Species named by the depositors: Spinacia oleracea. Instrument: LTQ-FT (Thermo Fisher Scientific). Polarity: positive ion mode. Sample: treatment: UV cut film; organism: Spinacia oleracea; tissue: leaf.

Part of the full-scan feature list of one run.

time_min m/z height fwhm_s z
30.43 691.026 1.8e4 11 -
30.43 394.877 1.1e4 13 -
30.43 460.689 1.1e4 9 -
30.43 502.570 1.0e4 13 -
30.43 425.255 1.0e4 23 -
30.43 1382.008 9.8e3 11 -
30.43 304.640 8.5e3 16 -
30.46 347.076 2.0e4 11 1
30.46 552.822 1.2e4 16 -
30.57 460.704 8.9e3 27 -
30.61 691.036 1.7e4 14 -
30.61 308.001 1.2e4 38 -
30.61 381.036 1.1e4 43 -
30.64 789.768 1.3e4 18 -
30.64 502.581 1.0e4 41 -
30.66 789.761 1.3e4 20 -
30.69 425.269 9.3e3 18 -
30.69 304.640 8.3e3 55 -
30.75 614.293 8.0e3 9 -
30.81 541.282 2.8e4 18 -
30.81 699.157 1.9e4 12 1
30.84 691.064 1.5e4 12 -
30.84 552.853 1.4e4 16 -
30.84 308.001 1.3e4 12 -
30.84 789.785 1.1e4 16 -
30.84 460.712 8.2e3 25 -
30.90 394.885 1.1e4 12 -
30.93 691.032 1.5e4 18 -
30.93 921.379 8.9e3 32 -
30.96 541.282 2.1e4 28 -
30.99 309.998 1.3e4 39 -
31.02 551.855 1.2e4 12 -
31.02 552.826 1.1e4 14 -
31.02 789.744 1.0e4 9 -
31.11 394.889 1.2e4 28 -
31.14 793.402 1.3e4 20 1
31.14 653.151 1.1e4 11 -
31.17 614.267 1.8e4 23 -
31.17 356.585 1.6e4 9 2
31.17 552.846 1.5e4 11 -
31.17 789.768 1.5e4 25 -
31.17 394.893 1.3e4 25 -
31.17 425.266 1.2e4 37 -
31.17 460.708 1.2e4 7 -
31.17 308.001 1.1e4 20 -
31.17 1105.658 1.1e4 60 -
31.17 729.278 8.1e3 7 -
31.25 1002.552 1.5e4 7 -
31.25 827.465 1.3e4 18 3
31.25 614.248 1.1e4 9 -
31.28 552.842 1.4e4 27 -
31.28 502.584 9.7e3 39 -
31.31 827.632 2.0e4 16 2
31.31 691.049 1.8e4 25 -
31.31 921.389 1.2e4 23 -
31.31 993.946 1.0e4 16 -
31.31 992.913 9.8e3 16 -
31.31 425.260 8.9e3 14 -
31.31 368.562 8.0e3 21 -
31.34 691.039 1.9e4 23 -
31.34 552.835 1.5e4 23 -
31.34 394.886 1.2e4 12 -
31.34 502.579 1.1e4 11 -
31.34 460.702 9.6e3 37 -
31.37 1240.947 2.7e4 14 1
31.37 661.288 2.2e4 11 1
31.37 1240.695 1.9e4 18 2
31.37 1241.448 1.6e4 18 -
31.37 789.756 1.4e4 23 -
31.37 1105.641 1.2e4 21 -
31.37 1382.054 1.1e4 55 -
31.37 993.114 1.1e4 16 -
31.37 425.264 1.1e4 28 -
31.40 827.967 1.2e4 18 -
31.40 460.706 9.4e3 25 -
31.43 921.350 9.7e3 12 -
31.43 368.555 8.3e3 34 -
31.46 350.117 2.7e4 23 1
31.46 691.024 1.3e4 9 -
31.46 614.248 1.2e4 13 -
31.46 425.254 1.0e4 14 -
31.46 789.736 8.4e3 11 -
31.49 552.827 1.6e4 13 -
31.49 810.889 1.4e4 559 -
31.49 309.998 1.1e4 9 -
31.49 394.876 1.0e4 13 -
31.49 460.692 9.1e3 16 -
31.52 614.258 1.9e4 23 -
31.52 308.001 1.3e4 21 -
31.52 381.036 1.2e4 46 -
31.52 502.573 1.1e4 11 -
31.52 1382.032 1.0e4 21 -
31.58 992.558 8.8e3 9 -
31.61 309.998 8.9e3 7 -
31.64 368.567 8.0e3 44 -
31.67 614.272 1.5e4 11 -
31.67 921.401 1.1e4 35 -
31.70 789.780 1.2e4 21 -
31.70 460.714 8.1e3 35 -
31.73 731.294 2.7e4 7 1
31.73 747.289 1.5e4 10 1
31.76 614.261 1.3e4 23 -
31.79 425.264 9.2e3 9 -
31.82 308.001 1.5e4 26 -
31.82 1382.068 1.1e4 32 -
31.84 812.419 1.3e4 73 -
31.87 921.376 8.7e3 12 -
31.90 541.282 2.1e4 28 -
31.90 789.771 1.4e4 51 -
31.90 381.036 1.2e4 19 -
31.93 609.266 1.7e4 1102 1
31.96 309.998 1.2e4 21 -
32.02 394.892 1.2e4 64 -
32.05 713.173 2.0e4 9 1
32.08 614.302 1.3e4 13 -
32.08 552.875 1.1e4 7 -
32.14 425.268 1.2e4 45 -
32.17 308.001 1.4e4 29 -
32.17 309.998 1.2e4 21 -
32.17 425.273 1.2e4 11 -
32.17 502.597 1.2e4 15 -
32.20 350.117 2.5e4 50 -
32.20 803.260 1.8e4 17 1
32.20 1004.281 1.3e4 15 -
32.20 304.640 7.9e3 49 -
32.24 789.786 1.3e4 15 -
32.24 425.277 1.1e4 14 -
32.24 394.901 1.1e4 14 -
32.27 611.288 2.3e4 252 -
32.27 804.062 2.3e4 19 -
32.27 1338.431 1.2e4 25 3
32.31 691.066 1.7e4 30 -
32.31 551.353 1.5e4 96 2
32.31 1004.029 8.4e3 19 2
32.34 789.757 1.3e4 13 -
32.34 189.017 8.2e3 110 -
32.37 1382.034 1.0e4 10 -
32.37 425.260 9.6e3 53 -
32.37 1105.639 9.6e3 14 -
32.37 614.245 8.8e3 13 -
32.37 394.876 8.5e3 6 -
32.40 667.131 2.7e4 9 1
32.40 795.418 2.1e4 9 1
32.40 944.487 1.7e4 8 1
32.40 614.257 1.5e4 21 -
32.40 552.834 1.5e4 15 -
32.40 691.037 1.5e4 11 -
32.40 502.577 1.1e4 13 -
32.40 394.885 9.6e3 17 -
32.40 921.376 8.8e3 19 -
32.40 460.698 8.8e3 25 -
32.46 394.894 1.0e4 8 -
32.46 449.267 9.4e3 57 -
32.46 541.616 8.9e3 27 -
32.46 460.709 8.1e3 13 -
32.49 691.048 1.8e4 34 -
32.49 921.394 1.0e4 18 -
32.53 425.267 1.8e4 21 -
32.53 309.998 1.3e4 15 -
32.56 691.074 1.5e4 13 -
32.59 789.787 1.1e4 20 -
32.64 1133.746 7.9e3 48 1
32.67 308.001 1.4e4 30 -
32.67 460.704 1.0e4 24 -
32.70 394.895 1.1e4 50 -
32.70 425.276 9.3e3 12 -
32.73 507.273 1.7e4 32 -
32.76 614.266 1.7e4 34 -
32.76 665.392 9.2e3 9 -
32.79 552.841 1.5e4 18 -
32.79 394.892 1.3e4 18 -
32.79 814.459 9.9e3 11 1
32.79 368.567 9.2e3 16 -
32.85 381.036 1.3e4 103 -
32.85 691.033 1.2e4 7 -
32.85 614.255 1.1e4 12 -
32.85 789.746 9.7e3 9 -
32.85 552.830 9.4e3 12 -
32.91 236.184 2.2e4 30 -
32.91 789.763 1.3e4 19 -
32.91 309.998 1.3e4 25 -
32.91 460.706 1.0e4 19 -
32.91 921.394 9.4e3 100 -
32.97 614.288 1.6e4 11 -
32.97 425.282 1.0e4 7 -
33.00 541.282 2.5e4 75 -
33.00 460.717 9.4e3 25 -
33.00 382.030 9.1e3 99 -
33.03 614.277 1.7e4 23 -
33.03 552.854 1.5e4 25 -
33.03 789.785 1.4e4 9 -
33.03 394.898 1.3e4 28 -
33.03 469.280 1.0e4 12 -
33.03 425.278 9.9e3 18 -
33.03 502.597 9.8e3 18 -
33.06 631.334 2.9e4 9 1
33.06 691.058 1.7e4 23 -
33.06 460.710 1.0e4 28 -
33.06 405.207 9.7e3 461 -
33.06 368.570 8.0e3 25 -
